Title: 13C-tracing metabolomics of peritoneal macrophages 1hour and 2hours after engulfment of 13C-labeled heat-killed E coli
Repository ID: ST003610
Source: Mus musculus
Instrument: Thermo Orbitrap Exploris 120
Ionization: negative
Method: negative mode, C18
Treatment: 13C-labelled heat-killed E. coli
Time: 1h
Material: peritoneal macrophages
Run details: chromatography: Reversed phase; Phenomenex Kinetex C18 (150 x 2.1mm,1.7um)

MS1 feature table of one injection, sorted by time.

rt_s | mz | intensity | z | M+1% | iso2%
144 | 585.528 | 2.1e5 | - | - | -
144 | 307.205 | 1.8e5 | - | - | -
144 | 580.361 | 1.7e5 | - | - | -
144 | 704.569 | 1.6e5 | - | - | -
144 | 748.487 | 1.4e5 | - | - | -
144 | 82.834 | 9.3e5 | - | - | -
144 | 95.504 | 7.4e5 | - | - | -
144 | 751.523 | 6.7e5 | 1 | 43 | -
144 | 297.244 | 5.8e5 | - | - | -
144 | 369.269 | 5.6e5 | - | - | -
144 | 775.544 | 4.5e5 | - | - | -
144 | 97.328 | 4.2e5 | - | - | -
144 | 684.455 | 3.7e5 | - | - | -
144 | 735.479 | 3.7e5 | - | - | -
144 | 82.946 | 3.3e5 | - | - | -
144 | 251.096 | 3.0e5 | - | - | -
144 | 840.569 | 2.6e5 | - | - | -
144 | 611.329 | 2.2e5 | - | - | -
144 | 530.302 | 2.0e5 | - | - | -
144 | 394.300 | 1.5e5 | - | - | -
144 | 146.997 | 1.4e5 | - | - | -
144 | 747.566 | 1.3e5 | - | - | -
144 | 248.973 | 1.3e5 | - | - | -
144 | 387.294 | 1.2e5 | - | - | -
144 | 127.341 | 1.2e5 | - | - | -
144 | 445.247 | 3.4e5 | - | - | -
144 | 853.569 | 3.4e5 | - | - | -
144 | 467.232 | 3.0e5 | - | - | -
144 | 94.173 | 2.6e5 | - | - | -
144 | 248.582 | 2.4e5 | - | - | -
144 | 814.561 | 2.0e5 | - | - | -
144 | 305.191 | 1.9e5 | - | - | -
144 | 677.449 | 1.8e5 | - | - | -
144 | 482.334 | 1.7e5 | - | - | -
144 | 864.569 | 1.5e5 | - | - | -
144 | 545.238 | 1.3e5 | - | - | -
144 | 759.501 | 1.0e5 | - | - | -
145 | 337.143 | 4.4e5 | - | - | -
145 | 724.484 | 2.7e5 | - | - | -
145 | 493.188 | 2.7e5 | - | - | -
145 | 597.368 | 2.4e5 | - | - | -
145 | 784.515 | 2.1e5 | - | - | -
145 | 339.140 | 2.1e5 | - | - | -
145 | 551.363 | 2.0e5 | - | - | -
145 | 749.589 | 1.7e5 | - | - | -
145 | 469.293 | 1.7e5 | - | - | -
145 | 276.054 | 1.6e5 | - | - | -
145 | 792.577 | 1.5e5 | - | - | -
145 | 523.341 | 1.2e5 | - | - | -
145 | 345.174 | 3.1e5 | - | - | -
145 | 135.971 | 2.8e5 | - | - | -
145 | 331.284 | 2.0e5 | - | - | -
145 | 365.249 | 4.6e5 | - | - | -
145 | 299.099 | 2.2e5 | - | - | -
145 | 871.443 | 8.7e5 | 1 | 65 | -
145 | 85.948 | 8.1e5 | - | - | -
145 | 192.881 | 5.6e5 | - | - | -
145 | 809.535 | 5.0e5 | - | - | -
145 | 193.132 | 2.4e5 | - | - | -
145 | 121.030 | 2.0e5 | - | - | -
145 | 86.394 | 1.8e5 | - | - | -
145 | 93.727 | 1.7e5 | - | - | -
145 | 161.022 | 1.4e5 | - | - | -
145 | 136.899 | 1.2e5 | - | - | -
146 | 403.138 | 6.3e5 | - | - | -
146 | 793.502 | 5.1e5 | - | - | -
146 | 485.038 | 3.2e5 | - | - | -
146 | 698.469 | 3.2e5 | - | - | -
146 | 686.470 | 3.1e5 | - | - | -
146 | 367.246 | 3.0e5 | - | - | -
146 | 447.064 | 2.5e5 | - | - | -
146 | 369.301 | 2.4e5 | - | - | -
146 | 554.347 | 1.9e5 | - | - | -
146 | 792.555 | 1.8e5 | - | - | -
146 | 505.206 | 1.8e5 | - | - | -
146 | 185.075 | 1.7e5 | - | - | -
146 | 688.582 | 1.3e5 | - | - | -
146 | 96.618 | 5.3e5 | - | - | -
146 | 483.041 | 4.4e5 | - | - | -
146 | 897.550 | 3.5e5 | - | - | -
146 | 96.729 | 2.5e5 | - | - | -
146 | 205.385 | 1.9e5 | - | - | -
146 | 648.469 | 1.4e5 | - | - | -
146 | 419.169 | 1.2e5 | - | - | -
146 | 101.024 | 1.4e5 | - | - | -
147 | 94.981 | 3.0e5 | - | - | -
147 | 591.334 | 2.2e5 | - | - | -
147 | 519.258 | 1.3e5 | - | - | -
147 | 420.153 | 1.3e5 | - | - | -
147 | 83.025 | 9.7e5 | - | - | -
147 | 895.570 | 8.3e5 | 1 | 51 | -
147 | 201.957 | 4.4e5 | - | - | -
147 | 165.019 | 2.7e5 | - | - | -
147 | 814.557 | 2.0e5 | - | - | -
147 | 921.458 | 1.8e5 | - | - | -
147 | 450.297 | 1.7e5 | - | - | -
147 | 277.184 | 6.9e5 | - | - | -
147 | 225.186 | 4.9e5 | - | - | -
147 | 461.291 | 4.7e5 | - | - | -
147 | 762.529 | 3.4e5 | - | - | -
